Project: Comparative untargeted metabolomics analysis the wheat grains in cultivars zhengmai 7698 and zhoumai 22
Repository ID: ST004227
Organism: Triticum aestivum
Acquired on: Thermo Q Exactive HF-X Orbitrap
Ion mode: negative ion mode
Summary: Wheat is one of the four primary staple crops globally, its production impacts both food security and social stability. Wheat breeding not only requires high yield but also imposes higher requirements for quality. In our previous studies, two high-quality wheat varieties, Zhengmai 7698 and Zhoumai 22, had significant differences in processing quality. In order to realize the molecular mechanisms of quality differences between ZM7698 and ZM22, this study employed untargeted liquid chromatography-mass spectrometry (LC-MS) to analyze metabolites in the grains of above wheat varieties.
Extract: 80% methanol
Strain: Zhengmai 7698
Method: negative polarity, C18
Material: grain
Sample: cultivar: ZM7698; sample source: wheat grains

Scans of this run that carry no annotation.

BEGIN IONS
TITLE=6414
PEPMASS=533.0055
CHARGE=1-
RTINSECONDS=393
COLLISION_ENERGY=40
533.0042 100
513.0118 26
493.0114 35
473.0035 42
432.9998 27
412.9921 23
388.9821 27
369.0200 28
349.0093 36
329.0037 50
326.9910 24
309.0007 70
301.0020 43
290.9895 27
288.9904 32
161.0038 22
112.9851 33
59.0128 46
END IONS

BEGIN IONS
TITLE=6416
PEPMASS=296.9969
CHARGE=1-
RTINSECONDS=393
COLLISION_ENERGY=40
297.0004 100
276.9891 41
264.9844 7
256.9822 39
248.9956 26
236.9995 3
230.9880 4
228.9886 39
226.9924 4
211.0008 3
209.0020 5
190.9921 8
188.9971 3
180.9890 6
178.9920 4
160.9772 3
149.0089 10
140.9962 4
END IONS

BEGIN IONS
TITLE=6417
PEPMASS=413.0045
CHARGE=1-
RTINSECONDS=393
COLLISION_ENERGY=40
392.9997 95
372.9981 90
364.9900 19
352.9927 100
332.9959 57
324.9964 27
312.9962 41
306.9869 32
304.9907 21
302.9922 21
288.9940 17
278.9904 22
276.9940 27
266.9921 22
264.9929 38
240.9925 24
228.9925 21
92.9952 19
END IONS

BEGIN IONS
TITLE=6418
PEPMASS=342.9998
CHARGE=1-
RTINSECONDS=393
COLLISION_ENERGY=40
322.9980 100
314.9923 15
302.9920 97
283.0071 35
274.9976 12
266.9902 14
262.9917 32
256.9832 17
254.9889 13
252.9880 15
242.9901 14
234.9985 23
228.9912 14
216.9888 37
214.9921 22
214.8964 26
214.8699 16
178.9937 12
END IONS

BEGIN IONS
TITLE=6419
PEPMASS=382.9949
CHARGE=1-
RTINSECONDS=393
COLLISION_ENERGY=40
363.0003 100
342.9913 78
322.9979 85
316.9883 21
314.9919 48
302.9921 73
300.9850 22
283.0021 26
274.9967 25
266.9904 34
262.9961 22
256.9843 42
247.0025 27
228.9920 30
226.9954 25
215.2732 86
178.9499 27
110.9749 49
END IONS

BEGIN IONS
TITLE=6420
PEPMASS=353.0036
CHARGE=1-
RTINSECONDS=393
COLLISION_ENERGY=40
332.9908 89
312.9967 78
304.9905 14
300.9841 16
292.9902 55
284.9980 35
266.9862 100
264.9933 66
248.9985 16
244.9866 17
228.9928 22
226.9960 15
224.9989 13
216.9885 48
214.9197 38
214.8939 22
204.9917 18
148.9568 32
END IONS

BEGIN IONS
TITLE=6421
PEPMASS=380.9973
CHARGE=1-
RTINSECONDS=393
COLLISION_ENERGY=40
380.9942 100
360.9988 47
340.9927 65
320.9953 29
312.9945 7
312.2315 8
300.9964 34
292.9907 7
290.9850 17
280.9886 11
273.0002 10
266.9906 10
264.9936 12
252.9883 21
228.9900 11
216.9917 9
214.9954 7
92.9947 11
END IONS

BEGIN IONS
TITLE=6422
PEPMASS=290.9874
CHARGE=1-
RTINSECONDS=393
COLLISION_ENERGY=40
271.0087 68
270.9835 54
250.9929 80
242.9897 17
240.9890 46
230.9859 40
223.0017 39
214.2510 79
204.9890 100
202.9920 56
192.9912 12
187.0009 19
162.9982 24
154.9920 48
142.9929 12
112.9845 26
108.9908 15
92.9956 12
END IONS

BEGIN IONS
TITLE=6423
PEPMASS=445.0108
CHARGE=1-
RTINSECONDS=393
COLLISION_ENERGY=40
425.0034 63
404.9952 41
384.9983 45
377.1990 17
364.9917 63
345.0024 25
338.9906 15
324.9918 16
318.9848 17
300.9930 41
290.9918 21
288.9934 19
268.9855 16
240.9899 16
214.2403 100
112.9855 24
110.9755 16
104.9536 28
END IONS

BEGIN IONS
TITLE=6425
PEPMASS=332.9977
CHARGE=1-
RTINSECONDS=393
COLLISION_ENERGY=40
332.9996 54
315.1578 100
312.9972 24
292.9905 18
289.1788 19
284.9955 9
273.0000 13
266.9853 18
265.1500 5
264.9878 23
252.9926 11
247.1702 35
244.9870 8
228.9924 7
221.1911 7
216.9888 16
178.9923 7
112.9859 6
END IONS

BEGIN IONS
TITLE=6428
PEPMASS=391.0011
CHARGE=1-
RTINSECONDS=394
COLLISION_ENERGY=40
391.0015 100
370.9991 44
350.9955 46
330.9887 40
322.9992 12
311.0024 9
304.9887 13
302.9850 35
300.9994 10
290.9950 11
286.9924 15
266.9852 24
264.9886 19
262.9976 12
216.9920 11
214.9952 7
116.9958 7
92.9957 8
END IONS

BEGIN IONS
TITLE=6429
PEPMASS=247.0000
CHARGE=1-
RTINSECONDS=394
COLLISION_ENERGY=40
246.9999 100
226.9931 32
216.0970 3
216.0704 3
207.0060 2
206.9872 18
198.9984 21
197.0043 2
180.9910 3
178.9919 32
178.9664 1
178.9482 3
176.9978 2
161.0023 2
150.9534 3
140.9946 7
130.9930 3
110.9746 4
END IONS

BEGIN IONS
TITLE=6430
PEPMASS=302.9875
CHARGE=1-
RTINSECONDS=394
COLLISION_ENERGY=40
282.9862 100
262.9974 32
254.9897 28
252.9933 6
242.9907 12
234.9990 19
216.9890 69
215.8470 9
215.8202 16
214.9921 24
204.9916 7
166.9921 16
166.9250 7
154.9918 15
140.9966 6
116.9947 14
112.9857 7
92.9945 14
END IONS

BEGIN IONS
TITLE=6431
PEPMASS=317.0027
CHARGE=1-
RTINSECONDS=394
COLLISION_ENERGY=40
296.9898 5
276.9880 5
266.9863 2
256.9818 5
248.9566 3
228.9887 4
214.8142 4
180.9725 11
112.9845 100
END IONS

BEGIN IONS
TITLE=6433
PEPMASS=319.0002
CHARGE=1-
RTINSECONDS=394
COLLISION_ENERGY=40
298.9931 88
290.9855 30
279.0228 16
278.9914 100
259.0004 31
250.9922 29
238.9920 34
232.9831 39
204.9888 24
202.9927 25
182.9873 21
168.9884 23
166.9942 14
154.9919 27
116.9945 33
114.9886 18
112.9844 25
92.9944 18
END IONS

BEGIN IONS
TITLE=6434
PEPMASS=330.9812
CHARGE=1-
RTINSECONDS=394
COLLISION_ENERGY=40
310.9920 59
302.9850 12
300.9784 12
290.9911 100
271.0008 25
264.9937 12
262.9979 17
250.9925 20
244.9833 23
242.9900 10
240.9894 18
223.0016 10
216.9895 22
214.9954 11
204.9900 20
180.9890 15
178.9931 14
130.9929 11
END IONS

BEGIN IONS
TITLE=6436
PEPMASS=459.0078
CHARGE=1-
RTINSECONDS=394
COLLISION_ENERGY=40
439.0061 100
419.0017 86
398.9962 62
378.9984 63
371.0009 21
358.9964 44
354.9836 26
350.9940 41
338.9952 42
330.9872 21
314.9900 25
302.9926 40
274.9965 33
262.9936 20
214.1825 23
214.1463 65
214.1048 61
214.0695 22
END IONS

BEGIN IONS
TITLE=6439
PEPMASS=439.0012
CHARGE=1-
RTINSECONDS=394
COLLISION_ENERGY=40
438.9974 100
419.0027 52
399.0022 58
378.9948 49
371.2485 21
358.9901 40
350.9943 22
338.9946 39
334.9967 11
330.9861 16
314.9911 14
302.9884 13
300.9932 30
290.9915 19
271.0010 11
264.9934 19
252.9924 14
216.9919 15
END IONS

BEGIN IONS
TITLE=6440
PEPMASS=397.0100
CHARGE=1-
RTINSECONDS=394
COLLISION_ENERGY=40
376.9968 84
356.9889 100
351.2151 48
336.9991 51
329.2346 59
328.9912 24
316.9933 40
309.0009 31
300.9823 18
296.9994 22
290.9852 77
288.9954 43
268.9891 28
240.9883 54
216.9924 18
193.0868 17
79.9570 25
68.9950 17
END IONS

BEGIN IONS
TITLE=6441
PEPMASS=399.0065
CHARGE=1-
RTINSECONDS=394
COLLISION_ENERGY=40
399.0023 100
378.9955 43
358.9997 52
338.9948 45
330.9895 11
318.9874 38
310.9952 7
302.9893 7
298.9938 15
290.9909 33
288.9933 9
271.0020 12
266.9896 7
252.9885 17
250.9956 10
240.9925 12
214.2123 41
116.9956 7
END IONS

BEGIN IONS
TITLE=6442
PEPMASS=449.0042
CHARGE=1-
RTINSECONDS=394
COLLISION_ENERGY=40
449.0099 100
428.9946 51
408.9931 38
388.9955 43
368.9958 28
348.9906 11
340.9906 18
328.9878 10
320.9996 15
305.0034 17
302.9908 18
300.9853 11
278.9880 10
264.9913 14
215.0924 67
215.0680 14
112.9854 10
92.9952 12
END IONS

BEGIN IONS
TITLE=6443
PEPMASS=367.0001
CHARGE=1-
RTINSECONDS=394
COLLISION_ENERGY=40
346.9999 94
326.9940 100
318.9871 16
306.9876 68
301.0040 20
299.0294 17
298.9962 18
290.9911 18
286.9980 20
278.9909 41
276.9943 19
266.9906 19
259.0030 16
240.9888 51
238.9949 15
223.0018 14
202.9948 15
116.9956 15
END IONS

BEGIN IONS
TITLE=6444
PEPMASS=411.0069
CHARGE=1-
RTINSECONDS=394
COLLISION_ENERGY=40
390.9975 100
370.9904 84
350.9949 87
342.9848 14
340.9879 17
330.9892 75
326.9910 15
322.9999 31
310.9964 15
302.9919 66
300.9986 38
290.9913 15
283.0040 23
264.9891 37
262.9961 18
214.9952 15
214.1622 86
214.1368 30
END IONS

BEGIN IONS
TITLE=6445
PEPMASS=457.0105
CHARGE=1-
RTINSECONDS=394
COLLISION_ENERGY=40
457.0146 100
437.0073 46
416.9980 38
396.9905 46
376.9943 43
368.9849 12
357.0016 26
336.9926 13
333.0003 11
330.9858 12
326.9898 13
309.0019 19
302.9892 13
300.9966 26
280.9884 11
264.9910 16
240.9908 11
174.9569 11
END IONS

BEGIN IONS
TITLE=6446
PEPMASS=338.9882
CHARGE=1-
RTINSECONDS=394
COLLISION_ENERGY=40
318.9891 100
298.9927 93
290.9856 98
278.9914 82
259.0012 24
254.9897 20
252.9878 25
250.9932 41
240.9891 25
238.9919 28
232.9827 24
230.9909 22
223.0016 19
214.9935 53
204.9915 20
202.9921 33
116.9948 23
92.9955 19
END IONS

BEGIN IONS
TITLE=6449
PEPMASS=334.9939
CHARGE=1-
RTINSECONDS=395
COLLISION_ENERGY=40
314.9935 100
294.9866 65
286.9978 9
274.9984 23
266.9851 73
264.9940 15
248.9998 11
247.0001 17
244.9840 15
228.9891 51
226.9925 17
218.9896 7
216.9891 21
215.0009 28
190.9949 7
178.9924 16
170.9890 8
154.9936 9
END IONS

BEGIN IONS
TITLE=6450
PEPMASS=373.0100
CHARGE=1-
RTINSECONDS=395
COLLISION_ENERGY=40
358.9933 13
357.0142 100
352.9955 40
332.9975 30
312.9962 28
304.9905 10
292.9901 21
284.9967 11
282.9988 11
266.9873 30
264.9881 23
228.9884 11
225.0078 48
216.9891 17
215.9643 19
208.9759 36
174.9555 12
146.9600 11
END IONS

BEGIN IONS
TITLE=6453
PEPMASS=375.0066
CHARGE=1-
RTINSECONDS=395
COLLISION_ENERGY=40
359.0129 42
354.9910 100
334.9898 69
329.1735 44
326.9921 21
314.9925 83
307.1913 22
306.9864 30
295.0071 21
289.1811 61
286.9921 20
274.9932 26
266.9852 36
240.9893 30
228.9879 21
112.9845 24
102.9556 69
79.9562 35
END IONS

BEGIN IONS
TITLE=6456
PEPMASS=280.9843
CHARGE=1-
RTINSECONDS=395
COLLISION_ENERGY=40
280.9876 100
260.9990 38
252.9877 9
240.9886 61
232.9835 21
221.0034 9
216.9892 9
214.8712 14
214.8452 6
212.9990 6
204.9890 13
200.9983 6
194.9894 6
190.9937 5
166.9920 10
164.9971 5
130.9929 5
116.9948 12
END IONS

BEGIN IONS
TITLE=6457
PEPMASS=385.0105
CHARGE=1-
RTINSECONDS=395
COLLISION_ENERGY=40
364.9827 7
344.9847 5
324.9890 5
304.9808 3
296.9983 2
278.9852 4
276.9876 3
266.9847 2
248.9605 15
180.9724 16
112.9845 100
END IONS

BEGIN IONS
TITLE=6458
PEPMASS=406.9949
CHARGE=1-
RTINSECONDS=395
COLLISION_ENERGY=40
387.0011 93
366.9932 100
346.9892 74
338.9937 24
326.9936 72
318.9862 28
307.0027 21
300.9977 33
298.9993 23
290.9848 46
286.9984 18
278.9890 15
276.9927 23
271.0022 18
252.9924 28
250.9958 18
240.9922 22
92.9952 21
END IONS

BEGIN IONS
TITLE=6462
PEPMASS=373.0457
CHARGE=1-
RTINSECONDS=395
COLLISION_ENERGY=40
358.9933 13
357.0141 100
352.9941 39
332.9972 28
312.9962 25
304.9898 9
292.9888 19
282.9979 10
266.9872 30
264.9883 26
228.9892 13
225.0076 56
216.9893 15
215.1116 23
208.9760 38
174.9558 13
150.9880 9
146.9604 9
END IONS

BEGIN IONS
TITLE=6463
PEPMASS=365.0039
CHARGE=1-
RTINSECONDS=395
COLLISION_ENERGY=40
344.9894 98
324.9981 100
316.9901 39
304.9932 49
300.9932 36
296.9967 37
284.9979 39
278.9906 78
276.9888 66
266.9907 32
264.9933 36
256.9881 26
238.9967 22
228.9878 46
214.8381 94
160.9767 20
116.9958 21
68.9953 20
END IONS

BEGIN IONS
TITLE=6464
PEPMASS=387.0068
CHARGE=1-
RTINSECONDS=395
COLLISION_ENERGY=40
366.9939 100
346.9979 69
341.1136 14
338.9920 15
326.9938 91
318.9889 26
316.9890 20
306.9883 41
290.9864 25
286.9980 21
278.9913 31
276.9936 18
259.0026 18
252.9924 16
240.9894 45
216.9917 19
213.8388 99
112.9844 30
END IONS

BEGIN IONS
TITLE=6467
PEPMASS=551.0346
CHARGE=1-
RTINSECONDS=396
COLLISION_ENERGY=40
531.0248 26
511.0049 29
505.3462 45
491.0166 18
471.0030 27
450.9953 26
407.0168 34
387.0106 34
367.0007 36
346.9976 54
337.0053 22
326.9906 62
300.9924 100
282.9993 18
END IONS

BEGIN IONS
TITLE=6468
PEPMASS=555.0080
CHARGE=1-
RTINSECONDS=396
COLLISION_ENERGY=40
555.0089 100
535.0252 55
495.0237 24
487.3349 36
434.9939 23
430.9981 25
390.9820 36
310.3314 18
309.0331 20
302.9971 20
300.9864 57
228.9899 17
182.9192 17
112.9854 25
99.0437 18
79.0794 16
71.8989 20
57.0337 36
END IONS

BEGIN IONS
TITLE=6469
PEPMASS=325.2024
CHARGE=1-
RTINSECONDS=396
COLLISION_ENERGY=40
325.2036 100
307.1927 21
304.9902 95
284.9972 54
276.9947 33
265.0204 12
264.9937 81
256.9882 37
245.0089 11
244.9873 15
240.9926 13
228.9886 27
218.9906 12
217.0109 11
216.9915 23
190.9948 11
178.9944 11
92.9957 13
END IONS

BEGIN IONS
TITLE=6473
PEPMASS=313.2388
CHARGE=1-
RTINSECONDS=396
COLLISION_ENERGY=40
313.2386 100
311.2226 1
301.0062 1
295.2280 12
292.9919 2
277.2218 1
272.9988 4
264.9937 2
252.9877 3
244.9877 2
228.9924 1
216.9890 1
214.9224 2
214.8960 1
206.9896 1
178.9919 1
169.1227 6
143.1086 1
END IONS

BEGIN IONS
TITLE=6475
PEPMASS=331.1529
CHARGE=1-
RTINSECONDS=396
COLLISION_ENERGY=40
331.1568 100
313.1425 34
310.9914 15
290.9846 30
287.1631 21
285.1468 10
271.0002 6
263.1652 13
250.9924 5
244.9834 7
240.9893 5
240.1366 6
216.9892 6
207.1013 5
205.0865 8
204.9888 5
184.0739 6
151.0756 20
END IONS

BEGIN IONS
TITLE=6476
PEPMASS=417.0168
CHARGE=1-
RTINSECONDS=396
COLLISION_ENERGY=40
396.9908 100
376.9952 97
356.9887 79
336.9889 42
328.9913 29
326.9912 19
316.9906 33
308.9993 25
300.9918 35
290.9859 59
288.9943 36
272.9984 21
264.9914 16
252.9921 22
240.9918 28
228.9922 14
215.1586 14
215.1332 64
END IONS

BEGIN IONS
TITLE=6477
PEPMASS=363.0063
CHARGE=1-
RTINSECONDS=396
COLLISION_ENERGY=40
363.0014 100
342.9932 53
322.9913 64
314.9918 17
302.9918 62
294.9864 9
283.0010 22
274.9976 10
266.9857 14
262.9970 12
256.9830 19
247.0025 10
228.9886 18
226.9685 22
190.9949 10
170.9886 10
158.9773 52
130.9826 23
END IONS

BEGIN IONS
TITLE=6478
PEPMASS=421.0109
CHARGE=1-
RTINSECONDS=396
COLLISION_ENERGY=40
421.0067 100
400.9974 51
380.9927 41
360.9940 37
353.2374 21
352.9894 22
340.9928 42
320.9991 21
316.9866 14
314.9925 16
312.9945 15
301.0053 14
292.9893 16
284.9348 14
266.9904 17
264.9875 28
214.9525 55
148.9561 31
END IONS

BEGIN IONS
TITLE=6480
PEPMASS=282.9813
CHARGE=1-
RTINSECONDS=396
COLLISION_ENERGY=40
268.0420 13
265.1848 8
263.0211 10
262.9979 36
254.9852 37
242.9909 33
234.9992 21
223.0025 15
222.9833 9
216.9891 100
215.1654 14
214.9925 33
202.9949 13
194.9893 15
178.9937 7
166.9921 27
116.9947 18
92.9947 16
END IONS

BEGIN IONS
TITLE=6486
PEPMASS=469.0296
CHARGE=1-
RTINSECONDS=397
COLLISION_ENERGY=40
449.0096 60
428.9868 45
408.9994 35
388.9953 30
368.9977 25
364.9874 14
340.9902 13
325.0107 19
305.0039 21
302.9881 15
300.9910 40
285.0004 21
266.9889 17
264.9931 32
214.9125 100
182.9897 12
112.9857 22
92.9950 15
END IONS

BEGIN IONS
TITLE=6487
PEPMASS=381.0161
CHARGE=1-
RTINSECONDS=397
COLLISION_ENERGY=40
360.9985 15
340.9923 23
335.2244 4
320.9962 13
313.2385 100
313.1805 3
300.9985 10
295.2278 10
294.9862 4
290.9856 7
280.9886 4
266.9859 5
264.9894 5
252.9930 7
228.9891 4
214.9614 12
169.1223 5
92.9956 3
END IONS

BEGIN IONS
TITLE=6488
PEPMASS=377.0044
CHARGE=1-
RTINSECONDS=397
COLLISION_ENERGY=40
356.9883 15
336.9990 13
331.1939 100
331.1544 30
316.9927 10
313.1458 11
309.2072 66
309.1722 9
291.1967 16
290.9856 11
288.9941 9
240.9887 12
213.7623 20
209.1180 58
185.1177 39
151.0759 8
99.0804 31
80.9642 9
END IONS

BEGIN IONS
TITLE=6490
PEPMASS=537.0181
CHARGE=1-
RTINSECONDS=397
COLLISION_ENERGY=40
517.0150 31
497.0093 20
477.0067 14
437.0093 14
413.0002 14
393.0000 26
372.9956 30
352.9888 43
348.9946 13
325.0123 13
320.9961 13
306.6675 15
301.0093 17
300.9747 20
288.8688 10
215.8081 100
112.9856 24
57.8931 9
END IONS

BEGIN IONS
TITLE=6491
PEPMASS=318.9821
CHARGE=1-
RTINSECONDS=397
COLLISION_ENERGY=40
298.9934 90
290.9863 42
278.9907 100
259.0011 31
252.9926 13
250.9919 29
238.9910 22
232.9832 34
228.9921 13
215.7856 15
204.9890 30
202.9921 24
182.9875 20
154.9918 29
116.9944 28
114.9886 18
112.9844 27
92.9944 17
END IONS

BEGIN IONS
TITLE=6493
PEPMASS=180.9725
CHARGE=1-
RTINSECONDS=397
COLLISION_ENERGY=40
166.0266 3
161.0015 3
132.9893 2
112.9845 100
101.0232 5
89.0234 4
71.0127 4
68.9945 3
59.0127 4
END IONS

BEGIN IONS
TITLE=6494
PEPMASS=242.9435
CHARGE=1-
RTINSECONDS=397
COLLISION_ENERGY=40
223.0014 4
222.9758 2
215.9305 3
202.9917 5
194.9872 3
174.9553 100
160.9761 3
146.9602 72
118.9651 14
END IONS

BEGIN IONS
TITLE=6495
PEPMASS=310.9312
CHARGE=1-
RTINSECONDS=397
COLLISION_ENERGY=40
293.2118 15
292.2000 10
290.9917 12
271.0019 8
267.1971 6
250.9923 7
242.9439 8
214.2375 14
210.1214 27
209.1181 15
186.1211 18
185.1175 12
174.9554 100
171.1019 9
146.9603 50
118.9650 8
100.0838 6
99.0804 17
END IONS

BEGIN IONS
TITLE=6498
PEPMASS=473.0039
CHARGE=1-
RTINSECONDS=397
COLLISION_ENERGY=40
452.9947 51
433.0029 34
412.9982 37
392.9934 33
368.9988 13
364.9861 15
352.9913 20
348.9973 21
345.0002 13
328.9886 26
326.9893 13
324.9955 17
301.0134 16
300.9777 16
276.9929 14
240.9925 14
214.2721 19
214.2464 100
END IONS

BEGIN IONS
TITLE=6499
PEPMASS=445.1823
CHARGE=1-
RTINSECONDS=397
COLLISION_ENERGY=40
425.0071 60
404.9996 41
384.9988 41
377.1961 75
364.9933 46
344.9982 21
331.1909 47
331.1510 37
318.9869 22
309.2114 25
300.9935 40
215.0478 46
215.0211 28
209.1183 28
185.1184 29
112.9845 100
104.9537 25
99.0811 21
END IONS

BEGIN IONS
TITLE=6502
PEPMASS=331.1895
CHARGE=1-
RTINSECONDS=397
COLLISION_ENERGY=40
331.1944 100
313.1821 8
313.1426 33
310.9919 18
290.9913 33
287.1631 19
285.1513 10
271.0001 8
263.1652 14
250.9934 9
244.9844 6
240.9888 6
231.1005 8
216.9886 6
207.0999 13
205.0864 6
184.0733 6
151.0756 20
END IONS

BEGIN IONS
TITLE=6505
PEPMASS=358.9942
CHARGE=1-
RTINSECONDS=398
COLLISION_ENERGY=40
342.9678 17
338.9943 100
318.9869 78
300.9842 14
298.9988 32
290.9855 77
271.0003 19
268.9883 14
254.9888 14
252.9892 29
250.9920 22
240.9923 16
223.0011 13
215.1640 48
209.1296 21
202.9942 15
112.9855 13
92.9952 15
END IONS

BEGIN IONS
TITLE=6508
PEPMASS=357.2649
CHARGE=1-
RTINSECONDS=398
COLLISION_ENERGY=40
357.2654 100
336.9990 35
316.9908 44
309.0003 6
301.0035 6
296.9965 24
290.9908 8
288.9886 14
276.9941 16
268.9885 14
266.9865 17
248.9957 8
240.9883 18
213.9712 15
213.9447 10
202.9948 6
116.9959 6
92.9954 6
END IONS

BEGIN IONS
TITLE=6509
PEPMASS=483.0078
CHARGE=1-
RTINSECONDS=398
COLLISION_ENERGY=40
483.0016 87
463.0117 36
442.9971 38
423.0018 28
402.9957 28
382.9970 25
362.9917 14
347.1844 40
338.9877 13
326.9927 22
318.9840 14
314.9917 14
300.9903 35
290.9906 26
279.0123 14
240.9909 13
214.0540 100
214.0288 20
END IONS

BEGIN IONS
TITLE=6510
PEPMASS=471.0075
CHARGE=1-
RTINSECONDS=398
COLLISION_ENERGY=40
471.0107 100
451.0018 34
430.9957 44
410.9933 43
390.9970 39
370.9870 13
364.9921 13
350.9965 23
324.9943 16
314.9921 21
302.9913 11
301.0146 20
300.9708 21
278.9889 13
276.9910 15
266.9888 16
112.9857 15
92.9952 15
END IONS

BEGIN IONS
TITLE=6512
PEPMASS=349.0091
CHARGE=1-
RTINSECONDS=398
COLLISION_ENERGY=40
328.9915 100
308.9955 53
300.9974 37
288.9948 70
282.9851 12
280.9893 14
273.0004 8
268.9887 32
261.0000 11
252.9887 21
242.9896 17
240.9880 34
216.9906 9
213.9949 50
213.9693 11
202.9929 9
116.9960 9
92.9954 8
END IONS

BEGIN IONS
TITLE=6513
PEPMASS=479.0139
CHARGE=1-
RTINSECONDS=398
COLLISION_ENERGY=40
459.0054 89
439.0044 84
418.9956 61
398.9981 60
390.9891 28
378.9957 49
352.9890 24
350.9908 25
338.9909 28
335.0056 25
314.9905 36
302.9915 36
290.9904 24
264.9929 36
214.0286 24
213.9912 100
213.9509 63
213.9186 23
END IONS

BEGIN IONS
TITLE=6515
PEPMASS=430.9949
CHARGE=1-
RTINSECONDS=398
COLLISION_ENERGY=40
430.9958 100
411.0025 49
390.9942 46
370.9971 28
350.9952 31
342.9881 14
340.9857 11
330.9893 26
314.9903 13
310.9976 12
302.9920 18
300.9993 19
282.9967 23
247.0023 10
228.9915 9
226.9685 13
158.9777 28
130.9838 13
END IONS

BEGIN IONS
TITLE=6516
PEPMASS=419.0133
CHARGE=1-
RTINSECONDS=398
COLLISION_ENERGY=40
399.0010 83
378.9928 100
358.9996 63
350.9922 17
338.9949 70
330.9893 26
318.9882 30
309.9898 14
302.9919 24
301.0022 28
298.9962 17
290.9922 30
288.9943 18
271.0017 20
264.9939 21
252.9934 19
240.9908 15
92.9953 15
END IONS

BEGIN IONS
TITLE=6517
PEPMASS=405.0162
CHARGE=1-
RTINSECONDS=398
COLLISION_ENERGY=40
385.0027 77
364.9948 78
344.9961 50
324.9891 53
316.9915 27
304.9897 27
298.9961 14
297.0013 25
290.9908 17
288.9933 15
281.0067 14
278.9854 36
276.9943 35
260.9995 14
240.9925 24
228.9921 16
216.9917 12
213.7677 100
END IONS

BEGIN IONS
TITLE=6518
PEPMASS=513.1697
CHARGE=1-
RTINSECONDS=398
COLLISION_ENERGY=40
493.0089 15
473.0050 28
453.0017 26
433.0000 16
412.9934 20
392.9922 11
377.1947 65
364.9916 12
349.0084 11
331.1903 42
329.0037 11
309.2088 13
301.0031 23
209.1209 30
185.1193 18
112.9846 100
104.9537 24
99.0810 16
END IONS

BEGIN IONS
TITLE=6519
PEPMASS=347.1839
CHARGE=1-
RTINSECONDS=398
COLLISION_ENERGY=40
347.1877 100
326.9922 27
319.1928 5
306.9854 31
303.1933 7
301.1811 4
300.9992 4
298.9960 5
286.9979 5
279.0617 5
278.9837 15
258.9981 5
256.9863 3
240.9888 15
238.9915 5
235.2066 7
214.7570 13
116.9955 3
END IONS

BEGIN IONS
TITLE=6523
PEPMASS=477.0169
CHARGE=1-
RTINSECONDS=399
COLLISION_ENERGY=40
477.0173 70
456.9970 37
437.0074 29
417.0007 29
409.1614 8
408.9975 12
396.9985 22
388.9881 9
376.9934 30
352.9877 12
330.9836 11
326.9935 17
320.9993 9
312.9927 12
302.9908 12
300.9908 40
264.9920 9
214.0882 100
END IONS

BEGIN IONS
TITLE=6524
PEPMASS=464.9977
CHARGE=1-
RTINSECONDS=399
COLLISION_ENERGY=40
444.9936 100
424.9920 74
405.0016 69
384.9957 49
364.9961 44
344.9943 27
340.9922 28
336.9954 20
316.9876 21
290.9902 39
268.9857 26
252.9921 26
240.9905 30
214.1102 50
214.0707 76
152.9967 36
96.9597 53
78.9584 31
END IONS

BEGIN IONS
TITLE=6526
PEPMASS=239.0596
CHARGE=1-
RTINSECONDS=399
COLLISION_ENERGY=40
239.0627 3
223.0281 100
223.0048 4
222.9925 3
218.9896 5
213.7572 7
195.1386 27
190.9940 5
167.1438 2
154.0627 6
149.0084 3
139.0392 2
102.9557 12
91.0210 7
74.9896 5
END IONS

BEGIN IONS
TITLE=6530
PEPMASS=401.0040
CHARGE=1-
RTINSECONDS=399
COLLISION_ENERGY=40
401.0038 100
381.0016 53
360.9985 54
340.9930 60
320.9948 28
314.9927 11
312.9966 12
301.0011 26
292.9899 15
290.9856 21
273.0019 11
266.9907 18
264.9942 21
252.9931 12
228.9934 11
216.9921 13
214.1983 35
214.1722 18
END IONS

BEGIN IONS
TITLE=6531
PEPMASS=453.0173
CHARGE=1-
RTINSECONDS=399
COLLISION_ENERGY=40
433.0074 4
413.0041 4
392.9925 3
372.9985 3
352.9963 3
324.9963 3
316.9491 4
300.9993 3
248.9604 37
180.9724 21
112.9845 100
END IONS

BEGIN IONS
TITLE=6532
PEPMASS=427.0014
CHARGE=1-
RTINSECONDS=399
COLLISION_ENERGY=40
427.0013 100
406.9906 55
386.9901 45
366.9966 46
358.9975 20
346.9884 27
340.9865 12
338.9929 20
326.9932 36
318.9868 25
301.0128 11
290.9906 33
290.9535 12
252.9920 21
222.9638 21
154.9741 13
112.9842 38
86.9858 12
END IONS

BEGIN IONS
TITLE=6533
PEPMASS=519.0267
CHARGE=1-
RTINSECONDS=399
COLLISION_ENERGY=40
499.0027 100
479.0160 31
475.1832 25
458.9917 52
438.9870 32
418.9949 32
404.8530 22
398.9901 26
375.0066 66
355.0037 53
352.9851 23
334.9979 73
317.0605 22
314.9901 63
301.0056 80
178.9485 19
110.9751 39
57.0336 37
END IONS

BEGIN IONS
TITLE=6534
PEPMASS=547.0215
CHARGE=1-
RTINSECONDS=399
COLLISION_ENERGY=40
527.0119 63
507.0107 100
500.7343 37
487.0017 53
447.0006 35
439.7182 36
422.4176 36
403.0015 49
382.9989 50
378.9964 34
352.9912 47
342.9823 35
314.9900 54
301.0143 62
300.9792 85
264.9924 38
71.0452 33
59.0131 79
END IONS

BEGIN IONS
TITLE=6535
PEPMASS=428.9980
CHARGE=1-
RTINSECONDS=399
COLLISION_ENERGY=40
409.0022 100
388.9988 81
368.9908 61
361.1628 78
349.0012 42
340.9906 48
328.9906 27
321.0013 36
302.9923 40
293.1815 31
290.9915 27
264.9937 25
236.1051 67
221.1538 77
220.1493 30
214.9947 19
112.9856 20
89.0241 23
END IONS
